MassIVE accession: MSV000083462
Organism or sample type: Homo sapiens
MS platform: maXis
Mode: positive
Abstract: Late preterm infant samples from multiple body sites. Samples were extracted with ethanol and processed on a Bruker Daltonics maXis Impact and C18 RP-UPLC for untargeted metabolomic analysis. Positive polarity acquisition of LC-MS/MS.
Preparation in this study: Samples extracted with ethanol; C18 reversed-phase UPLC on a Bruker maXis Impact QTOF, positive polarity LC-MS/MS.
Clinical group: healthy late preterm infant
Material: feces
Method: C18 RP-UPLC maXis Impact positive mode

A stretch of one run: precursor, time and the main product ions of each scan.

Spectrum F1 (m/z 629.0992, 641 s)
117.091 [0.05];
174.073 [0.09];
203.092 [0.05];
232.112 [0.04];
233.113 [0.04];
249.062 [0.04];
317.171 [0.06];
380.248 [0.03];
389.250 [0.06];
409.270 [0.04];
438.287 [0.04];
447.295 [0.09];
467.309 [0.05];
496.334 [0.04];
505.338 [0.06];
563.376 [0.07];
621.421 [0.06];
629.098 [1.00]

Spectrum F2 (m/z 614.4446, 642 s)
79.065 [0.17];
87.044 [0.39];
99.081 [0.29];
108.087 [1.00];
115.075 [0.58];
117.091 [0.86];
137.106 [0.36];
157.123 [0.59];
166.128 [0.16];
175.133 [0.49];
195.147 [0.20];
233.175 [0.37];
313.201 [0.13];
389.251 [0.44];
429.282 [0.18];
447.294 [0.40];
505.339 [0.42];
563.379 [0.30]

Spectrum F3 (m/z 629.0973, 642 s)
117.092 [0.04];
155.078 [0.03];
174.073 [0.06];
175.135 [0.04];
204.090 [0.03];
232.113 [0.05];
249.064 [0.04];
317.172 [0.03];
380.248 [0.04];
389.251 [0.04];
409.270 [0.04];
438.293 [0.04];
447.292 [0.06];
467.312 [0.05];
505.336 [0.06];
563.376 [0.05];
621.420 [0.05];
629.098 [1.00]

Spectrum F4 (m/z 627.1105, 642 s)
117.092 [0.14];
174.073 [0.18];
175.135 [0.11];
203.094 [0.11];
232.115 [0.12];
261.134 [0.08];
380.249 [0.11];
389.251 [0.16];
409.268 [0.09];
438.288 [0.11];
447.294 [0.17];
505.339 [0.13];
542.017 [0.09];
563.375 [0.16];
621.420 [0.11];
623.032 [0.09];
624.036 [1.00];
625.036 [0.13]

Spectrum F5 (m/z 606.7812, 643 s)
59.053 [0.08];
87.042 [0.14];
99.080 [0.21];
108.086 [0.10];
115.076 [0.29];
117.092 [1.00];
157.125 [0.18];
173.117 [0.06];
175.133 [0.44];
233.177 [0.15];
603.486 [0.05]

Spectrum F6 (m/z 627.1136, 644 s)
117.092 [0.11];
155.080 [0.08];
174.073 [0.16];
175.133 [0.08];
203.094 [0.14];
232.114 [0.18];
380.248 [0.10];
389.251 [0.12];
409.270 [0.10];
438.290 [0.08];
447.293 [0.19];
467.311 [0.11];
505.337 [0.14];
563.378 [0.16];
621.422 [0.13];
623.031 [0.09];
624.035 [1.00];
625.036 [0.12]

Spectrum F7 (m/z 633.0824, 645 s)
174.071 [0.17];
203.092 [0.22];
209.032 [0.12];
232.115 [0.16];
247.047 [0.14];
249.059 [0.15];
305.089 [0.14];
307.103 [0.17];
365.147 [0.13];
423.188 [0.13];
447.290 [0.14];
505.334 [0.15];
563.378 [0.17];
621.421 [0.22];
629.097 [0.15];
629.434 [0.77];
629.764 [1.00];
630.100 [0.53]

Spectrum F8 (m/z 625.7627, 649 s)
393.970 [0.04];
475.994 [0.04];
477.989 [0.06];
540.007 [0.16];
541.012 [0.09];
558.019 [0.05];
622.030 [0.94];
623.034 [1.00];
624.036 [0.18]

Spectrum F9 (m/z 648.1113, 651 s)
115.076 [0.06];
117.092 [0.05];
174.072 [0.09];
203.091 [0.07];
232.112 [0.06];
249.067 [0.08];
337.107 [0.35];
338.109 [0.06];
380.248 [0.05];
389.250 [0.12];
409.273 [0.06];
447.294 [0.14];
467.308 [0.06];
496.327 [0.06];
505.333 [0.05];
563.387 [0.08];
621.427 [0.07];
648.111 [1.00]

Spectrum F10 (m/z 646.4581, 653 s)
117.091 [0.37];
174.071 [0.38];
186.126 [0.41];
204.089 [0.28];
232.115 [0.38];
331.208 [0.30];
337.105 [1.00];
389.254 [0.54];
438.288 [0.43];
438.794 [0.29];
447.296 [0.87];
467.312 [0.31];
467.813 [0.34];
496.334 [0.47];
505.331 [0.56];
525.348 [0.33];
563.383 [0.48];
621.417 [0.61]

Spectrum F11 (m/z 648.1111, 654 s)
117.092 [0.05];
174.073 [0.04];
232.115 [0.05];
233.111 [0.04];
261.134 [0.03];
337.105 [0.12];
380.248 [0.05];
389.251 [0.06];
409.269 [0.05];
409.768 [0.04];
438.289 [0.07];
447.292 [0.08];
467.312 [0.05];
496.334 [0.03];
505.338 [0.06];
563.383 [0.07];
621.421 [0.07];
648.111 [1.00]

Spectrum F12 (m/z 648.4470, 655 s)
117.090 [0.05];
174.073 [0.06];
175.134 [0.04];
203.093 [0.03];
232.114 [0.03];
249.062 [0.03];
337.104 [0.09];
380.247 [0.05];
389.252 [0.08];
409.267 [0.05];
438.288 [0.05];
447.293 [0.08];
467.310 [0.05];
496.333 [0.03];
505.333 [0.07];
563.379 [0.07];
621.423 [0.06];
648.446 [1.00]

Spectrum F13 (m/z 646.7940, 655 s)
117.091 [0.51];
155.078 [0.47];
174.072 [0.79];
203.092 [0.52];
232.115 [0.65];
337.105 [0.62];
351.225 [0.42];
380.246 [0.36];
389.253 [0.77];
409.270 [0.55];
438.290 [0.49];
447.297 [1.00];
467.309 [0.50];
496.335 [0.48];
505.335 [0.78];
525.357 [0.38];
563.377 [0.66];
621.421 [0.89]

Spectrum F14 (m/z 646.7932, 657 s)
117.092 [0.57];
174.072 [0.53];
175.133 [0.50];
203.094 [0.49];
232.113 [0.43];
337.106 [0.48];
380.247 [0.42];
389.250 [0.70];
409.268 [0.69];
438.293 [0.45];
438.789 [0.41];
447.294 [1.00];
467.311 [0.76];
496.334 [0.45];
505.334 [0.80];
563.379 [0.77];
621.419 [0.83];
622.421 [0.39]

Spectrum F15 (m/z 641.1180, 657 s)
117.091 [0.62];
175.133 [0.47];
351.226 [0.35];
371.239 [0.34];
380.247 [0.43];
389.252 [0.68];
409.269 [0.67];
409.769 [0.35];
438.288 [0.64];
438.789 [0.39];
447.295 [1.00];
467.316 [0.40];
467.812 [0.35];
496.335 [0.34];
505.339 [0.70];
525.350 [0.34];
563.377 [0.56];
621.422 [0.48]

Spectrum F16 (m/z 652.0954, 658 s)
174.073 [0.12];
203.093 [0.08];
233.113 [0.05];
249.062 [0.08];
307.102 [0.06];
337.105 [0.21];
365.147 [0.06];
423.190 [0.07];
447.295 [0.07];
481.236 [0.06];
563.377 [0.07];
621.419 [0.09];
648.110 [0.07];
648.444 [0.80];
648.780 [1.00];
649.115 [0.63];
649.448 [0.20];
649.779 [0.06]

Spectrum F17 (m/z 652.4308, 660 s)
99.081 [0.12];
174.073 [0.22];
175.069 [0.12];
203.094 [0.21];
209.031 [0.12];
247.048 [0.18];
249.061 [0.19];
307.106 [0.16];
337.105 [0.50];
338.108 [0.14];
365.145 [0.12];
423.192 [0.11];
481.231 [0.13];
621.416 [0.23];
648.781 [0.87];
649.115 [1.00];
649.447 [0.54];
649.776 [0.13]

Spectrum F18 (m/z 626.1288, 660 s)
541.010 [0.09];
622.030 [0.11];
623.033 [1.00];
624.037 [0.21]

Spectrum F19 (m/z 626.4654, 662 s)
541.009 [0.10];
623.034 [1.00];
624.035 [0.23]

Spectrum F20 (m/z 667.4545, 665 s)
99.085 [0.06];
115.965 [0.06];
117.093 [0.09];
155.080 [0.06];
157.120 [0.06];
174.069 [0.10];
175.131 [0.06];
203.091 [0.10];
232.113 [0.12];
261.135 [0.08];
389.247 [0.12];
438.285 [0.10];
447.295 [0.10];
467.310 [0.09];
505.336 [0.05];
563.382 [0.09];
621.429 [0.05];
667.457 [1.00]

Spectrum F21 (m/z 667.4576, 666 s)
99.081 [0.05];
115.075 [0.07];
117.091 [0.08];
203.092 [0.07];
233.175 [0.04];
290.156 [0.06];
389.257 [0.08];
409.265 [0.05];
438.289 [0.06];
447.294 [0.09];
467.313 [0.07];
496.330 [0.05];
505.333 [0.08];
561.361 [0.04];
563.376 [0.07];
621.422 [0.09];
622.421 [0.05];
667.458 [1.00]

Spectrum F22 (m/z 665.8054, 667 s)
99.081 [0.62];
115.076 [0.43];
117.092 [0.76];
174.071 [0.42];
175.132 [0.48];
203.093 [0.47];
232.111 [0.44];
313.195 [0.41];
389.252 [0.88];
409.264 [0.56];
409.769 [0.45];
438.290 [0.59];
447.293 [0.92];
467.313 [0.72];
505.336 [1.00];
563.377 [0.61];
621.417 [0.72];
663.464 [0.81]

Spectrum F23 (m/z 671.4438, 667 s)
99.081 [0.07];
174.075 [0.10];
203.092 [0.08];
204.091 [0.06];
247.048 [0.05];
249.054 [0.06];
307.109 [0.06];
423.192 [0.06];
447.290 [0.06];
539.272 [0.06];
563.377 [0.05];
621.418 [0.06];
667.457 [0.08];
667.793 [0.65];
668.127 [1.00];
668.461 [0.50];
668.803 [0.13];
669.136 [0.09]

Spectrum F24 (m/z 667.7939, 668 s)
115.075 [0.04];
117.092 [0.07];
175.132 [0.03];
351.227 [0.04];
380.247 [0.04];
380.753 [0.03];
389.250 [0.07];
409.267 [0.09];
438.292 [0.09];
438.791 [0.03];
447.294 [0.11];
467.312 [0.06];
496.832 [0.05];
503.323 [0.03];
505.334 [0.11];
563.374 [0.06];
621.423 [0.08];
667.793 [1.00]

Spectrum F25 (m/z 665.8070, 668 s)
117.091 [0.76];
186.125 [0.47];
313.202 [0.70];
331.211 [0.44];
371.242 [0.48];
380.246 [0.57];
389.254 [0.87];
409.266 [0.83];
438.289 [0.54];
438.788 [0.42];
447.296 [1.00];
467.311 [0.76];
496.834 [0.55];
505.339 [0.72];
563.377 [0.78];
621.421 [0.92];
622.426 [0.41];
663.473 [0.47]

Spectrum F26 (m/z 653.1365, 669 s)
87.045 [0.08];
99.081 [0.16];
108.086 [0.36];
115.075 [0.20];
115.963 [0.07];
117.092 [0.26];
137.108 [0.13];
157.121 [0.21];
166.129 [0.11];
175.135 [0.16];
233.175 [0.11];
291.215 [0.07];
337.104 [1.00];
338.105 [0.18];
389.251 [0.09];
447.290 [0.11];
505.331 [0.16];
563.377 [0.16]

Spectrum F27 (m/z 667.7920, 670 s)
117.092 [0.05];
175.135 [0.06];
232.114 [0.05];
261.136 [0.04];
351.227 [0.03];
371.236 [0.03];
380.246 [0.05];
389.251 [0.07];
409.269 [0.07];
438.289 [0.06];
447.294 [0.08];
467.311 [0.07];
467.816 [0.03];
496.329 [0.06];
505.338 [0.07];
563.378 [0.08];
621.419 [0.06];
667.794 [1.00]

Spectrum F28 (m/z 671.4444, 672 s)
117.092 [0.05];
203.092 [0.05];
232.115 [0.07];
249.063 [0.06];
261.134 [0.05];
307.101 [0.06];
365.143 [0.06];
423.190 [0.05];
447.293 [0.06];
505.336 [0.05];
563.377 [0.05];
621.425 [0.06];
667.461 [0.09];
667.793 [0.81];
668.128 [1.00];
668.462 [0.57];
668.795 [0.21];
669.130 [0.06]

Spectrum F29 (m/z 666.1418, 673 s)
117.092 [0.88];
175.132 [0.57];
203.093 [0.38];
232.113 [0.48];
313.197 [0.36];
351.227 [0.40];
380.249 [0.51];
389.249 [0.92];
409.269 [0.54];
438.290 [0.72];
438.790 [0.37];
447.295 [1.00];
467.310 [0.52];
496.332 [0.67];
496.830 [0.42];
505.336 [0.80];
563.378 [0.80];
621.422 [0.69]

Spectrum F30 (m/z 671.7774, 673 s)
174.073 [0.15];
175.068 [0.08];
203.093 [0.15];
209.031 [0.09];
232.114 [0.11];
247.049 [0.09];
249.064 [0.11];
307.104 [0.10];
365.146 [0.10];
423.190 [0.09];
505.333 [0.08];
563.377 [0.11];
621.420 [0.10];
667.792 [0.16];
668.127 [1.00];
668.462 [0.75];
668.797 [0.42];
669.131 [0.16]

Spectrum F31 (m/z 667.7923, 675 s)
117.092 [0.06];
175.133 [0.03];
232.116 [0.04];
261.134 [0.03];
351.226 [0.04];
380.249 [0.04];
389.255 [0.05];
409.269 [0.05];
438.288 [0.04];
447.293 [0.09];
467.313 [0.04];
467.814 [0.03];
496.331 [0.04];
505.339 [0.08];
525.353 [0.03];
563.378 [0.08];
621.418 [0.07];
667.793 [1.00]

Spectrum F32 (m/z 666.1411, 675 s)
117.092 [0.58];
157.105 [0.38];
175.134 [0.56];
186.124 [0.33];
203.094 [0.35];
232.114 [0.35];
313.198 [0.36];
380.249 [0.40];
389.251 [0.86];
409.269 [0.61];
438.291 [0.67];
447.292 [1.00];
467.310 [0.64];
496.330 [0.54];
505.336 [0.78];
525.352 [0.40];
563.378 [0.65];
621.423 [0.58]

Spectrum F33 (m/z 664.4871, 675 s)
117.091 [0.51];
175.133 [0.57];
331.209 [0.35];
351.227 [0.45];
380.246 [0.59];
389.252 [0.78];
409.271 [0.81];
438.291 [0.83];
438.789 [0.35];
447.293 [1.00];
448.300 [0.42];
467.312 [0.60];
496.333 [0.53];
496.829 [0.35];
505.336 [0.79];
525.353 [0.51];
563.377 [0.63];
621.420 [0.70]

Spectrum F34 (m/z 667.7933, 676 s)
117.091 [0.05];
157.105 [0.03];
175.133 [0.04];
232.114 [0.03];
313.198 [0.03];
380.246 [0.04];
389.254 [0.08];
409.268 [0.05];
409.771 [0.03];
438.287 [0.04];
447.295 [0.09];
467.307 [0.06];
496.332 [0.05];
505.337 [0.07];
563.379 [0.06];
621.419 [0.06];
622.423 [0.03];
667.793 [1.00]

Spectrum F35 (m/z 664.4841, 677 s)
117.093 [0.50];
157.104 [0.32];
157.123 [0.38];
175.134 [0.51];
380.246 [0.49];
389.253 [0.68];
409.268 [0.54];
438.289 [0.72];
438.791 [0.34];
447.294 [1.00];
467.312 [0.77];
467.811 [0.40];
496.329 [0.41];
496.833 [0.41];
505.337 [0.68];
525.354 [0.49];
563.374 [0.62];
621.420 [0.64]

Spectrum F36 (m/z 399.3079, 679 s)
115.965 [0.05];
116.972 [0.05];
133.973 [0.05];
147.119 [0.05];
148.123 [0.03];
191.144 [0.05];
246.090 [0.04];
248.070 [0.08];
250.069 [0.04];
264.102 [0.10];
266.100 [0.04];
271.111 [0.06];
278.082 [0.04];
352.681 [0.34];
353.180 [0.11];
353.680 [0.10];
397.300 [0.05];
399.308 [1.00]

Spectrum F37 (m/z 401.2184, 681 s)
115.964 [0.17];
116.970 [0.09];
117.959 [0.09];
118.968 [0.07];
133.974 [0.12];
147.114 [0.09];
163.076 [0.05];
191.144 [0.09];
208.041 [0.06];
248.071 [0.13];
264.099 [0.13];
333.949 [0.05];
344.660 [0.06];
352.680 [0.44];
353.182 [0.20];
353.678 [0.14];
354.178 [0.07];
399.308 [1.00]

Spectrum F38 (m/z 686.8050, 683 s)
117.093 [0.08];
186.125 [0.05];
233.175 [0.04];
380.249 [0.07];
389.252 [0.10];
409.267 [0.06];
438.287 [0.05];
447.288 [0.05];
467.310 [0.12];
496.330 [0.08];
505.335 [0.07];
563.384 [0.04];
583.402 [0.04];
621.415 [0.08];
622.421 [0.04];
679.454 [0.11];
680.463 [0.05];
686.805 [1.00]

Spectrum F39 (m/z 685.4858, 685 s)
117.091 [0.49];
175.134 [0.48];
186.124 [0.43];
203.094 [0.41];
233.174 [0.45];
380.244 [0.67];
389.250 [0.73];
409.271 [0.97];
438.290 [0.61];
438.791 [0.48];
447.293 [0.80];
467.308 [0.57];
467.807 [0.41];
496.332 [0.52];
505.339 [1.00];
563.375 [0.58];
621.423 [0.59];
679.466 [0.72]

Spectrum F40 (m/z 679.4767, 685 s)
117.092 [0.12];
186.126 [0.15];
233.174 [0.09];
313.196 [0.09];
337.106 [0.57];
338.107 [0.11];
365.135 [1.00];
366.141 [0.29];
389.251 [0.15];
409.267 [0.16];
438.290 [0.14];
447.295 [0.11];
467.307 [0.12];
496.322 [0.10];
505.342 [0.17];
621.422 [0.14];
676.787 [0.11];
677.119 [0.25]

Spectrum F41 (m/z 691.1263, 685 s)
117.091 [0.08];
174.073 [0.11];
247.046 [0.07];
249.061 [0.10];
307.111 [0.12];
309.098 [0.06];
365.143 [0.08];
423.190 [0.08];
447.290 [0.12];
481.226 [0.06];
563.372 [0.10];
579.299 [0.06];
621.413 [0.08];
687.136 [0.15];
687.477 [1.00];
687.806 [0.92];
688.138 [0.39];
688.484 [0.11]

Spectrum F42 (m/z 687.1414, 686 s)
99.082 [0.04];
117.092 [0.07];
157.104 [0.05];
233.172 [0.04];
371.239 [0.05];
389.253 [0.07];
409.269 [0.05];
438.288 [0.08];
447.298 [0.08];
467.308 [0.07];
496.329 [0.05];
505.335 [0.05];
525.356 [0.06];
554.377 [0.05];
563.378 [0.05];
621.423 [0.05];
679.459 [0.06];
687.138 [1.00]

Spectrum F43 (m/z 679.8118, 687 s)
117.092 [0.20];
157.105 [0.14];
157.121 [0.13];
175.134 [0.21];
337.104 [0.39];
351.229 [0.13];
365.135 [1.00];
366.139 [0.25];
380.245 [0.17];
389.252 [0.20];
409.269 [0.18];
438.290 [0.13];
447.293 [0.28];
467.311 [0.20];
496.327 [0.13];
505.334 [0.23];
525.349 [0.16];
563.380 [0.16]

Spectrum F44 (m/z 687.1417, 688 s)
117.091 [0.05];
175.135 [0.03];
380.250 [0.04];
389.253 [0.05];
409.267 [0.06];
438.289 [0.06];
438.794 [0.04];
447.294 [0.08];
467.309 [0.06];
496.332 [0.05];
496.835 [0.04];
505.335 [0.05];
525.354 [0.03];
563.377 [0.06];
621.424 [0.04];
679.460 [0.07];
680.466 [0.04];
687.141 [1.00]

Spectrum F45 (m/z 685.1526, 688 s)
117.092 [0.49];
175.133 [0.58];
313.200 [0.41];
380.248 [0.52];
389.252 [0.99];
409.271 [0.72];
438.290 [0.82];
447.294 [0.96];
467.308 [1.00];
467.815 [0.52];
496.329 [0.43];
496.834 [0.42];
505.337 [0.85];
525.356 [0.45];
563.378 [0.88];
621.418 [0.66];
679.464 [0.86];
680.466 [0.50]

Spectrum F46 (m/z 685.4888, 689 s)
117.092 [0.83];
175.132 [0.36];
186.125 [0.48];
351.227 [0.40];
380.247 [0.44];
389.253 [0.69];
409.265 [0.69];
438.289 [0.71];
438.790 [0.42];
447.291 [1.00];
467.312 [0.72];
496.332 [0.75];
505.339 [0.82];
525.355 [0.45];
554.377 [0.36];
563.376 [0.81];
621.419 [0.62];
679.463 [0.67]

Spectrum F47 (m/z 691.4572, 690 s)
155.079 [0.22];
174.072 [0.25];
175.070 [0.18];
203.094 [0.22];
232.113 [0.31];
247.049 [0.19];
249.061 [0.23];
365.151 [0.16];
389.253 [0.17];
481.230 [0.16];
563.380 [0.17];
621.419 [0.23];
655.357 [0.20];
679.463 [0.27];
687.476 [0.22];
687.806 [1.00];
688.138 [0.65];
688.478 [0.30]

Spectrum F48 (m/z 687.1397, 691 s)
175.133 [0.03];
313.201 [0.03];
380.247 [0.05];
389.252 [0.06];
409.267 [0.06];
438.290 [0.06];
447.294 [0.08];
467.312 [0.06];
467.814 [0.03];
496.332 [0.05];
496.829 [0.03];
505.335 [0.06];
525.352 [0.03];
554.373 [0.04];
563.376 [0.04];
621.419 [0.07];
679.464 [0.08];
687.139 [1.00]

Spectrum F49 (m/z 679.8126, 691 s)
99.081 [0.17];
117.091 [0.31];
175.133 [0.32];
313.197 [0.23];
337.104 [0.46];
365.136 [1.00];
366.140 [0.25];
380.245 [0.28];
389.251 [0.28];
409.267 [0.40];
438.287 [0.33];
438.792 [0.18];
447.294 [0.50];
467.310 [0.35];
496.332 [0.22];
505.334 [0.40];
563.376 [0.23];
621.420 [0.19]

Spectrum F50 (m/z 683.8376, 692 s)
117.092 [0.53];
175.134 [0.57];
186.125 [0.48];
380.245 [0.74];
389.253 [0.98];
409.268 [0.87];
409.772 [0.46];
438.291 [0.70];
447.295 [1.00];
467.311 [0.85];
467.811 [0.64];
496.327 [0.48];
496.833 [0.59];
505.335 [0.88];
525.353 [0.45];
563.379 [0.85];
621.422 [0.74];
679.462 [0.92]

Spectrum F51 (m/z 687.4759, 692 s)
117.091 [0.05];
175.133 [0.05];
186.124 [0.05];
331.208 [0.04];
371.242 [0.04];
380.246 [0.07];
389.252 [0.08];
409.269 [0.07];
438.288 [0.10];
447.295 [0.10];
467.312 [0.08];
496.331 [0.08];
505.334 [0.08];
525.354 [0.05];
563.378 [0.05];
621.420 [0.09];
679.462 [0.09];
687.475 [1.00]

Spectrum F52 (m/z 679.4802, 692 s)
117.091 [0.39];
175.133 [0.26];
186.124 [0.16];
313.200 [0.17];
337.105 [0.47];
365.136 [1.00];
366.141 [0.29];
380.248 [0.24];
389.251 [0.39];
409.270 [0.39];
438.288 [0.51];
447.293 [0.48];
467.310 [0.39];
496.331 [0.26];
505.337 [0.25];
525.352 [0.24];
563.373 [0.20];
621.417 [0.18]

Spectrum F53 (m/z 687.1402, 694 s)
117.091 [0.03];
313.199 [0.03];
380.246 [0.04];
389.250 [0.06];
409.269 [0.06];
409.774 [0.03];
438.288 [0.06];
447.294 [0.07];
467.308 [0.05];
467.812 [0.03];
496.331 [0.05];
505.336 [0.06];
525.354 [0.03];
563.378 [0.04];
621.419 [0.06];
679.462 [0.06];
680.464 [0.03];
687.140 [1.00]

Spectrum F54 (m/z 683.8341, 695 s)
117.091 [0.89];
175.133 [0.57];
313.198 [0.46];
380.246 [0.65];
389.248 [0.84];
409.268 [0.78];
438.289 [1.00];
438.790 [0.51];
447.294 [0.99];
467.311 [0.98];
496.332 [0.51];
496.834 [0.59];
505.336 [0.85];
525.353 [0.47];
525.854 [0.51];
563.377 [0.66];
621.418 [0.71];
679.462 [0.90]

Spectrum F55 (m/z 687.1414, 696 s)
117.091 [0.04];
371.241 [0.03];
380.247 [0.05];
389.252 [0.05];
409.269 [0.05];
409.769 [0.03];
438.289 [0.06];
438.790 [0.03];
447.293 [0.07];
467.311 [0.06];
467.812 [0.04];
496.332 [0.05];
505.337 [0.06];
525.350 [0.04];
563.379 [0.05];
621.422 [0.05];
679.462 [0.07];
687.140 [1.00]

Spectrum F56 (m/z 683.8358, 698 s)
117.091 [0.64];
175.133 [0.52];
313.198 [0.43];
380.248 [0.72];
389.249 [0.81];
409.266 [0.71];
409.771 [0.48];
438.288 [0.81];
438.790 [0.42];
447.293 [1.00];
467.309 [0.63];
467.808 [0.40];
496.332 [0.62];
505.335 [0.77];
525.353 [0.37];
563.375 [0.57];
621.420 [0.72];
679.460 [0.65]

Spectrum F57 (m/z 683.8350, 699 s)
117.091 [0.64];
175.132 [0.47];
313.198 [0.46];
380.246 [0.65];
389.253 [0.54];
409.268 [0.74];
438.289 [0.59];
447.294 [1.00];
467.310 [0.85];
467.811 [0.36];
496.333 [0.41];
505.336 [0.53];
525.353 [0.45];
554.374 [0.35];
563.375 [0.67];
621.419 [0.62];
679.461 [0.71];
680.467 [0.37]

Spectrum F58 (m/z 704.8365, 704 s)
117.090 [0.29];
175.134 [0.24];
351.226 [0.21];
365.134 [1.00];
380.247 [0.24];
389.248 [0.32];
409.267 [0.28];
438.286 [0.35];
438.787 [0.20];
447.291 [0.41];
467.313 [0.35];
467.812 [0.27];
496.332 [0.33];
496.831 [0.22];
505.335 [0.37];
563.375 [0.34];
621.423 [0.33];
679.467 [0.45]

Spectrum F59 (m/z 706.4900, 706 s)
117.091 [0.05];
186.125 [0.04];
365.136 [0.18];
380.245 [0.05];
389.250 [0.05];
409.269 [0.06];
438.288 [0.06];
438.789 [0.04];
447.295 [0.06];
467.310 [0.05];
505.336 [0.06];
525.356 [0.05];
554.375 [0.06];
563.375 [0.07];
621.421 [0.07];
679.462 [0.08];
680.466 [0.04];
706.487 [1.00]

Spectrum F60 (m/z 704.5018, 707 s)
117.092 [0.51];
157.122 [0.31];
175.133 [0.40];
365.137 [1.00];
380.246 [0.41];
389.253 [0.56];
409.266 [0.77];
438.287 [0.67];
438.789 [0.43];
447.296 [0.66];
467.314 [0.80];
467.811 [0.45];
496.332 [0.49];
505.337 [0.53];
525.355 [0.41];
563.376 [0.65];
621.424 [0.57];
679.462 [0.59]
